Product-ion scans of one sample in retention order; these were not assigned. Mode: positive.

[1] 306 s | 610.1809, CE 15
-----
mz:147.067 I:22
mz:221.084 I:55
mz:266.999 I:71
mz:281.051 I:54
mz:283.044 I:16
mz:326.968 I:22
mz:355.070 I:100
mz:356.073 I:17
mz:357.070 I:13
mz:400.986 I:18
-----

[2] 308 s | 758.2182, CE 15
-----
mz:147.065 I:22
mz:207.032 I:19
mz:221.084 I:35
mz:266.998 I:13
mz:281.051 I:100
mz:282.052 I:24
mz:326.965 I:17
mz:341.017 I:46
mz:355.073 I:12
mz:429.089 I:17
-----

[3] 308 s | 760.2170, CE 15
-----
mz:147.066 I:32
mz:207.033 I:32
mz:221.084 I:25
mz:281.051 I:100
mz:282.051 I:57
mz:283.049 I:42
mz:341.017 I:50
mz:342.019 I:23
mz:343.015 I:27
mz:760.219 I:19
-----

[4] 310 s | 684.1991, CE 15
-----
mz:207.034 I:20
mz:221.084 I:44
mz:266.998 I:23
mz:281.050 I:32
mz:341.018 I:100
mz:342.019 I:39
mz:343.015 I:18
mz:355.068 I:39
mz:429.087 I:55
mz:430.089 I:21
-----

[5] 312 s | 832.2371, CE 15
-----
mz:147.066 I:19
mz:221.084 I:56
mz:266.998 I:37
mz:281.050 I:82
mz:282.050 I:17
mz:341.016 I:21
mz:355.069 I:100
mz:356.069 I:34
mz:357.067 I:15
mz:400.981 I:16
-----

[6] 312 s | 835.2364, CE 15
-----
mz:221.083 I:46
mz:222.083 I:39
mz:266.997 I:42
mz:281.052 I:95
mz:282.053 I:61
mz:283.045 I:42
mz:341.014 I:38
mz:355.067 I:95
mz:356.066 I:48
mz:357.065 I:100
-----

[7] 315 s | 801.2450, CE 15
-----
mz:239.818 I:83
mz:417.212 I:73
mz:421.440 I:100
mz:422.010 I:69
mz:441.651 I:64
mz:547.694 I:59
mz:560.663 I:62
mz:574.939 I:59
mz:693.169 I:60
mz:779.889 I:69
-----

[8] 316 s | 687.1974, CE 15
-----
mz:207.031 I:19
mz:223.082 I:23
mz:268.997 I:33
mz:341.012 I:25
mz:341.023 I:32
mz:342.020 I:43
mz:343.013 I:100
mz:356.070 I:21
mz:431.088 I:45
mz:687.196 I:27
-----

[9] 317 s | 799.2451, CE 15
-----
mz:105.884 I:55
mz:137.043 I:55
mz:402.087 I:65
mz:439.671 I:61
mz:446.515 I:83
mz:473.971 I:100
mz:644.160 I:62
mz:661.065 I:79
mz:746.952 I:54
mz:774.652 I:75
-----

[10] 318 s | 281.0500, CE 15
-----
mz:111.045 I:37
mz:118.996 I:45
mz:179.967 I:34
mz:201.043 I:30
mz:202.052 I:30
mz:205.021 I:52
mz:210.134 I:39
mz:248.992 I:47
mz:250.968 I:100
mz:250.986 I:32
-----

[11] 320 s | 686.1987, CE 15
-----
mz:207.032 I:35
mz:221.084 I:88
mz:281.051 I:37
mz:341.015 I:100
mz:342.019 I:84
mz:343.015 I:71
mz:355.070 I:40
mz:429.089 I:47
mz:430.085 I:50
mz:431.085 I:43
-----

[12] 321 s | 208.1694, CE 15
-----
mz:148.075 I:9
mz:162.091 I:9
mz:176.108 I:12
mz:178.124 I:62
mz:192.138 I:87
mz:192.143 I:32
mz:193.145 I:52
mz:193.150 I:35
mz:194.149 I:12
mz:208.170 I:100
-----

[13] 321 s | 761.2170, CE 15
-----
mz:147.066 I:42
mz:149.045 I:25
mz:209.028 I:31
mz:223.084 I:28
mz:281.050 I:100
mz:282.047 I:37
mz:282.053 I:62
mz:283.047 I:90
mz:341.018 I:50
mz:343.016 I:45
-----

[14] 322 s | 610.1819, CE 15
-----
mz:147.065 I:17
mz:221.085 I:54
mz:222.085 I:11
mz:266.999 I:43
mz:281.052 I:29
mz:355.070 I:100
mz:356.074 I:25
mz:357.069 I:17
mz:416.036 I:12
mz:489.054 I:10
-----

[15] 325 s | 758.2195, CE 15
-----
mz:147.066 I:26
mz:207.033 I:22
mz:221.086 I:28
mz:281.050 I:100
mz:282.051 I:23
mz:341.018 I:38
mz:355.069 I:16
mz:430.087 I:13
mz:503.106 I:18
mz:758.212 I:14
-----

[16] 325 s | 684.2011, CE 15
-----
mz:147.066 I:25
mz:207.033 I:26
mz:221.084 I:32
mz:267.000 I:30
mz:281.053 I:19
mz:341.017 I:100
mz:342.017 I:28
mz:355.069 I:32
mz:429.087 I:57
mz:430.087 I:22
-----

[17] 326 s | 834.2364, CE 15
-----
mz:207.033 I:28
mz:221.084 I:61
mz:266.999 I:43
mz:281.050 I:100
mz:282.050 I:41
mz:355.064 I:31
mz:355.071 I:92
mz:356.062 I:32
mz:356.073 I:39
mz:357.067 I:69
-----

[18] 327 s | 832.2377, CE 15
-----
mz:147.066 I:11
mz:207.031 I:17
mz:221.081 I:19
mz:221.086 I:23
mz:267.000 I:32
mz:281.051 I:66
mz:341.018 I:23
mz:355.069 I:100
mz:356.070 I:18
mz:832.234 I:17
-----

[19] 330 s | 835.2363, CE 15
-----
mz:221.083 I:47
mz:222.085 I:28
mz:266.999 I:28
mz:268.004 I:30
mz:281.050 I:73
mz:283.049 I:27
mz:355.069 I:89
mz:356.069 I:84
mz:357.069 I:100
mz:835.233 I:33
-----

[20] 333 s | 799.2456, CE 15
-----
mz:103.974 I:51
mz:136.894 I:70
mz:184.075 I:84
mz:420.669 I:50
mz:423.767 I:91
mz:437.021 I:69
mz:507.195 I:100
mz:592.064 I:46
mz:729.563 I:64
mz:753.357 I:82
-----

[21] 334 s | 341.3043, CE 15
-----
mz:182.099 I:12
mz:211.092 I:14
mz:236.954 I:11
mz:240.233 I:98
mz:296.917 I:18
mz:324.987 I:35
mz:326.968 I:100
mz:327.964 I:17
mz:328.966 I:10
mz:341.306 I:10
-----

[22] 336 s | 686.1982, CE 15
-----
mz:147.067 I:42
mz:207.032 I:42
mz:222.084 I:33
mz:223.083 I:32
mz:341.017 I:67
mz:342.019 I:97
mz:343.014 I:100
mz:356.069 I:37
mz:430.090 I:54
mz:686.201 I:37
-----

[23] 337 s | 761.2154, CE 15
-----
mz:147.066 I:38
mz:221.084 I:35
mz:281.050 I:100
mz:282.054 I:30
mz:283.048 I:51
mz:341.018 I:32
mz:342.015 I:23
mz:343.015 I:37
mz:355.071 I:19
mz:430.095 I:16
-----

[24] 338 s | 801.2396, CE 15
-----
mz:163.973 I:37
mz:184.073 I:100
mz:199.100 I:44
mz:261.021 I:33
mz:281.048 I:35
mz:281.055 I:54
mz:357.067 I:34
mz:658.468 I:32
mz:691.524 I:32
mz:766.677 I:38
-----

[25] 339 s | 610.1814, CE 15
-----
mz:147.066 I:42
mz:221.082 I:71
mz:250.970 I:27
mz:266.998 I:100
mz:268.001 I:31
mz:281.050 I:70
mz:355.067 I:99
mz:355.075 I:46
mz:357.064 I:52
mz:415.037 I:25
-----

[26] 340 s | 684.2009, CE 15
-----
mz:147.066 I:28
mz:207.033 I:46
mz:221.084 I:48
mz:267.000 I:25
mz:281.050 I:43
mz:341.017 I:100
mz:342.016 I:37
mz:355.068 I:52
mz:429.086 I:52
mz:430.089 I:27
-----

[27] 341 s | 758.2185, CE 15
-----
mz:147.066 I:15
mz:184.072 I:12
mz:207.033 I:15
mz:221.085 I:31
mz:281.051 I:100
mz:282.051 I:24
mz:326.962 I:11
mz:341.014 I:35
mz:341.021 I:15
mz:355.069 I:16
-----

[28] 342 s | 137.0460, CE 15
-----
mz:119.036 I:26
mz:134.061 I:35
mz:135.092 I:19
mz:137.048 I:100
-----

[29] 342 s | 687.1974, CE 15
-----
mz:207.031 I:30
mz:281.048 I:45
mz:283.052 I:24
mz:341.017 I:32
mz:342.018 I:32
mz:343.014 I:100
mz:355.073 I:24
mz:356.075 I:28
mz:430.090 I:24
mz:431.086 I:37
-----

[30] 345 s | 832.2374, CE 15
-----
mz:147.066 I:19
mz:221.084 I:40
mz:266.997 I:19
mz:281.050 I:67
mz:326.965 I:16
mz:341.014 I:35
mz:355.069 I:100
mz:356.072 I:29
mz:357.068 I:21
mz:503.105 I:16
-----

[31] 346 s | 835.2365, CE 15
-----
mz:221.089 I:37
mz:281.055 I:34
mz:282.048 I:35
mz:283.054 I:27
mz:341.014 I:29
mz:355.069 I:44
mz:356.070 I:57
mz:357.059 I:29
mz:357.067 I:100
mz:835.246 I:27
-----

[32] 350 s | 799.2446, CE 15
-----
mz:112.897 I:42
mz:116.047 I:32
mz:184.069 I:36
mz:184.077 I:100
mz:227.198 I:48
mz:464.769 I:53
mz:573.272 I:65
mz:755.937 I:47
mz:762.215 I:32
mz:782.074 I:40
-----

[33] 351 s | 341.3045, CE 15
-----
mz:113.064 I:33
mz:178.965 I:36
mz:240.233 I:100
mz:248.985 I:25
mz:269.094 I:33
mz:296.294 I:51
mz:323.232 I:25
mz:326.965 I:77
mz:326.972 I:30
mz:341.308 I:25
-----

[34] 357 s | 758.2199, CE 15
-----
mz:147.067 I:24
mz:207.032 I:19
mz:221.085 I:33
mz:281.052 I:100
mz:282.051 I:24
mz:326.965 I:15
mz:341.017 I:43
mz:355.068 I:13
mz:415.034 I:15
mz:429.088 I:13
-----

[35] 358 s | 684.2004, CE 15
-----
mz:207.033 I:30
mz:221.086 I:33
mz:267.000 I:29
mz:281.053 I:20
mz:341.017 I:100
mz:342.017 I:32
mz:355.070 I:25
mz:400.982 I:22
mz:429.088 I:42
mz:430.092 I:21
-----

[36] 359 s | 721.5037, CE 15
-----
mz:135.116 I:66
mz:300.271 I:61
mz:317.297 I:84
mz:341.297 I:66
mz:380.773 I:100
mz:482.180 I:84
mz:502.966 I:61
mz:644.500 I:74
mz:663.264 I:66
mz:712.979 I:66
-----

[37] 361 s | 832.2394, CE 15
-----
mz:147.065 I:21
mz:221.086 I:37
mz:266.999 I:48
mz:281.051 I:99
mz:326.965 I:14
mz:341.019 I:28
mz:355.070 I:100
mz:356.075 I:17
mz:415.037 I:15
mz:832.239 I:25
-----

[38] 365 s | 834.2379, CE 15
-----
mz:221.083 I:47
mz:266.998 I:49
mz:267.996 I:30
mz:281.052 I:100
mz:282.050 I:43
mz:283.048 I:37
mz:341.018 I:39
mz:355.070 I:64
mz:356.068 I:38
mz:357.067 I:41
-----

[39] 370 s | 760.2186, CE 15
-----
mz:184.074 I:19
mz:207.032 I:25
mz:221.085 I:37
mz:222.086 I:23
mz:281.051 I:100
mz:282.049 I:40
mz:283.046 I:40
mz:283.052 I:22
mz:341.017 I:50
mz:343.014 I:26
-----

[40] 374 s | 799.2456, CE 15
-----
mz:137.045 I:93
mz:168.052 I:56
mz:184.072 I:58
mz:184.077 I:64
mz:265.004 I:77
mz:467.026 I:100
mz:525.335 I:71
mz:546.988 I:64
mz:555.181 I:69
mz:643.921 I:84
-----

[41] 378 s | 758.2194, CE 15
-----
mz:147.065 I:25
mz:207.031 I:21
mz:221.084 I:37
mz:281.050 I:100
mz:282.049 I:24
mz:326.966 I:16
mz:341.017 I:34
mz:342.017 I:11
mz:355.070 I:16
mz:415.034 I:16
-----

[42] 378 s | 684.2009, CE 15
-----
mz:147.067 I:40
mz:207.032 I:35
mz:221.083 I:79
mz:266.999 I:75
mz:281.052 I:52
mz:341.015 I:100
mz:341.021 I:66
mz:342.017 I:80
mz:355.070 I:75
mz:429.086 I:58
-----

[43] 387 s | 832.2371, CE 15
-----
mz:147.066 I:14
mz:207.032 I:17
mz:221.085 I:49
mz:267.000 I:33
mz:281.051 I:58
mz:282.051 I:15
mz:341.017 I:22
mz:355.069 I:100
mz:356.071 I:27
mz:429.090 I:15
-----

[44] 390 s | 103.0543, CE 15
-----
mz:102.584 I:100
-----

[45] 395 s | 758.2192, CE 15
-----
mz:147.066 I:36
mz:184.074 I:24
mz:207.032 I:35
mz:221.084 I:33
mz:281.052 I:100
mz:282.050 I:23
mz:341.018 I:74
mz:342.017 I:23
mz:415.038 I:22
mz:758.220 I:26
-----

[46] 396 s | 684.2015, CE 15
-----
mz:147.066 I:38
mz:207.032 I:23
mz:221.086 I:26
mz:266.997 I:19
mz:281.051 I:24
mz:341.017 I:100
mz:342.015 I:29
mz:355.068 I:31
mz:429.083 I:32
mz:429.091 I:41
-----

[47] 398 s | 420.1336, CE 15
-----
mz:135.079 I:32
mz:163.980 I:42
mz:215.168 I:34
mz:223.053 I:100
mz:277.208 I:26
mz:305.054 I:27
mz:311.337 I:26
mz:319.894 I:36
mz:333.064 I:85
mz:384.955 I:30
-----

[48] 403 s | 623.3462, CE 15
-----
mz:159.058 I:8
mz:184.097 I:11
mz:243.115 I:8
mz:261.127 I:100
mz:262.126 I:11
mz:524.361 I:20
mz:525.368 I:79
mz:526.376 I:37
mz:527.364 I:7
mz:527.380 I:12
-----

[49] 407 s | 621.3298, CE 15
-----
mz:142.087 I:12
mz:261.127 I:100
mz:262.130 I:19
mz:523.350 I:50
mz:523.361 I:67
mz:524.357 I:41
mz:525.354 I:15
mz:525.368 I:37
mz:525.382 I:13
mz:526.376 I:13
-----

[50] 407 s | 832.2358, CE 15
-----
mz:147.065 I:26
mz:184.074 I:33
mz:221.085 I:47
mz:267.000 I:22
mz:281.048 I:40
mz:281.054 I:35
mz:341.016 I:29
mz:355.068 I:100
mz:356.073 I:17
mz:357.068 I:21
-----

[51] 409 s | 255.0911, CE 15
-----
mz:113.018 I:22
mz:125.016 I:100
mz:126.019 I:15
mz:127.012 I:8
mz:138.012 I:8
mz:152.025 I:27
mz:168.024 I:29
mz:170.021 I:5
mz:211.104 I:24
mz:255.091 I:18
-----

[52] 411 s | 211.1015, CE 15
-----
mz:125.015 I:41
mz:125.020 I:32
mz:126.023 I:26
mz:137.078 I:51
mz:151.120 I:28
mz:152.027 I:63
mz:164.801 I:34
mz:165.009 I:27
mz:198.899 I:33
mz:211.103 I:100
-----

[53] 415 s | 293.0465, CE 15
-----
mz:113.106 I:77
mz:119.075 I:51
mz:125.001 I:61
mz:167.892 I:51
mz:193.084 I:49
mz:194.117 I:100
mz:195.088 I:46
mz:201.049 I:56
mz:245.228 I:53
mz:249.057 I:53
-----

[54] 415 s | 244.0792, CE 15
-----
mz:131.060 I:49
mz:138.094 I:100
mz:158.102 I:45
mz:171.047 I:77
mz:178.082 I:43
mz:202.162 I:68
mz:225.072 I:43
mz:226.069 I:49
-----

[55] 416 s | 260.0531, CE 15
-----
mz:104.106 I:100
mz:143.075 I:13
mz:144.097 I:17
mz:159.060 I:10
mz:162.973 I:17
mz:168.050 I:13
mz:170.134 I:10
mz:176.129 I:18
mz:190.088 I:9
mz:248.120 I:19
-----

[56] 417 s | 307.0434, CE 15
-----
mz:104.108 I:85
mz:111.876 I:73
mz:117.928 I:76
mz:123.095 I:73
mz:138.004 I:100
mz:149.096 I:69
mz:191.133 I:73
mz:224.038 I:75
mz:268.292 I:83
mz:270.730 I:71
-----

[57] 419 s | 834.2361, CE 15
-----
mz:147.065 I:24
mz:207.031 I:20
mz:281.052 I:51
mz:282.050 I:45
mz:283.051 I:23
mz:355.071 I:100
mz:356.069 I:24
mz:357.064 I:60
mz:401.986 I:23
mz:652.348 I:21
-----

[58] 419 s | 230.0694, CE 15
-----
mz:104.106 I:57
mz:105.107 I:47
mz:146.073 I:100
mz:149.081 I:79
mz:174.128 I:30
mz:203.081 I:49
-----

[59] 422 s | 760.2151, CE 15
-----
mz:104.107 I:33
mz:207.029 I:38
mz:222.082 I:54
mz:266.997 I:45
mz:281.050 I:88
mz:282.053 I:100
mz:283.047 I:89
mz:341.019 I:79
mz:342.018 I:44
mz:760.217 I:41
-----

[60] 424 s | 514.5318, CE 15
-----
mz:240.268 I:33
mz:255.122 I:22
mz:266.287 I:22
mz:268.299 I:29
mz:318.315 I:24
mz:324.859 I:23
mz:361.897 I:23
mz:422.464 I:38
mz:422.478 I:23
mz:514.531 I:100
-----

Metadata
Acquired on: Waters SYNAPT G2-S
